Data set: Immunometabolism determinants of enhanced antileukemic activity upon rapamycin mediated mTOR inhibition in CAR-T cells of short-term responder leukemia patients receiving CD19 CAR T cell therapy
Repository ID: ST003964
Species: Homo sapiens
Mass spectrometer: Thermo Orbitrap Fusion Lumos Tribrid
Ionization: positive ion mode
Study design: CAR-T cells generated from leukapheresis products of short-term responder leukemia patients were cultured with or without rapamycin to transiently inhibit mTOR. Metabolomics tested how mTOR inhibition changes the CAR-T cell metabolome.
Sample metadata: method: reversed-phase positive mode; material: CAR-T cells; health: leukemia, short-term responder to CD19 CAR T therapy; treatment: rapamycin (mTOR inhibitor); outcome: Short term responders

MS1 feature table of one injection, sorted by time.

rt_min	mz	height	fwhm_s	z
13.13	277.179	8.3e5	12	-
13.13	363.216	3.5e5	22	-
13.13	418.280	3.1e5	7	-
13.13	543.278	3.1e5	14	-
13.13	199.097	3.1e5	6	-
13.13	478.265	2.9e5	10	-
13.13	226.180	2.9e5	13	-
13.13	145.101	2.8e5	19	-
13.14	321.205	4.6e5	39	-
13.15	341.232	5.6e5	6	-
13.17	242.212	1.1e6	6	-
13.17	272.258	5.0e5	4	-
13.17	556.405	3.5e5	5	-
13.17	671.362	3.2e5	30	-
13.18	448.291	2.9e5	16	-
13.20	511.290	2.8e5	17	-
13.21	402.285	3.2e5	8	-
13.21	532.312	2.8e5	14	-
13.22	768.538	1.1e6	2	-
13.22	449.349	7.6e5	4	-
13.22	432.259	4.8e5	49	-
13.22	414.215	3.8e5	3	-
13.22	377.234	3.0e5	4	-
13.22	446.275	2.9e5	13	-
13.23	437.194	5.5e5	4	-
13.23	330.227	3.6e5	35	-
13.23	471.258	3.6e5	44	-
13.23	445.241	3.2e5	35	-
13.23	272.222	3.1e5	11	-
13.23	221.117	3.1e5	27	-
13.23	418.280	3.0e5	5	-
13.24	171.138	6.9e5	5	-
13.24	219.175	3.1e5	25	-
13.25	333.167	9.6e5	5	-
13.25	276.193	8.7e5	4	-
13.25	237.112	6.2e5	7	-
13.25	191.179	3.5e5	4	-
13.26	255.122	8.6e5	8	-
13.26	478.301	4.1e5	55	-
13.27	331.002	7.3e5	5	-
